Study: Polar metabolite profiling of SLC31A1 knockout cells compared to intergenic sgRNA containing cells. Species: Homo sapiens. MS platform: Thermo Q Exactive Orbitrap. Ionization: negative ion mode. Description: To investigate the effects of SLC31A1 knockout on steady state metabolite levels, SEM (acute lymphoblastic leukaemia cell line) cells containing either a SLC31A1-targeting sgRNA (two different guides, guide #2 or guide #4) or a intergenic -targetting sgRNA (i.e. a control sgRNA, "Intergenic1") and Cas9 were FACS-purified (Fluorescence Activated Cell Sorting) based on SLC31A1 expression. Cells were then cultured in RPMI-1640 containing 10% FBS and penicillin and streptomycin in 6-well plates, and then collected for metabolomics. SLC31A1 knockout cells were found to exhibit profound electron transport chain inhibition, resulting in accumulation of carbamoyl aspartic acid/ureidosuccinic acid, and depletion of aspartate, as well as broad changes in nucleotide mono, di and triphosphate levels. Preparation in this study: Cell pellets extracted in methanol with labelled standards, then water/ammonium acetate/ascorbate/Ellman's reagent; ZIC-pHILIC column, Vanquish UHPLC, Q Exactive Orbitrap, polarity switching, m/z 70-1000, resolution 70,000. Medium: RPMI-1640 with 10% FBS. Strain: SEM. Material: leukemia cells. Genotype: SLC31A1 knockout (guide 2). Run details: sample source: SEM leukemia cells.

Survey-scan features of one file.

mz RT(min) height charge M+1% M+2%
153.990 12.69 5.3e5 - - -
156.001 12.69 3.7e5 - - -
154.047 12.69 3.1e5 - - -
198.066 12.69 1.9e5 - - -
156.004 12.69 1.2e5 - - -
159.030 12.69 1.2e5 - - -
283.264 12.69 1.0e5 - - -
154.051 12.69 9.4e4 - - -
256.236 12.69 9.4e4 - - -
257.925 12.69 8.5e4 - - -
133.014 12.71 1.1e6 - - -
167.989 12.71 2.5e5 - - -
197.957 12.71 1.7e5 - - -
198.019 12.71 1.2e5 - - -
792.940 12.71 1.0e5 - - -
137.998 12.71 9.6e4 - - -
219.051 12.71 9.6e4 - - -
153.977 12.71 9.3e4 - - -
305.051 12.73 8.8e5 1 13 -
108.004 12.73 8.7e5 - - -
125.007 12.73 4.2e5 - - -
96.004 12.73 1.9e5 - - -
327.036 12.73 1.4e5 - - -
405.068 12.73 1.4e5 - - -
219.968 12.75 7.2e5 - - -
275.041 12.75 3.7e5 - - -
255.015 12.75 1.1e5 - - -
321.001 12.75 8.4e4 - - -
197.979 12.77 1.4e6 - - -
197.914 12.77 7.0e5 - - -
197.969 12.77 2.1e5 - - -
214.985 12.77 1.6e5 - - -
117.019 12.79 5.5e5 - - -
657.891 12.79 1.0e5 - - -
136.994 12.81 1.0e6 - - -
198.059 12.81 7.0e5 - - -
197.999 12.81 6.8e5 - - -
154.996 12.81 6.4e5 - - -
135.986 12.81 6.3e5 - - -
235.942 12.81 1.3e5 - - -
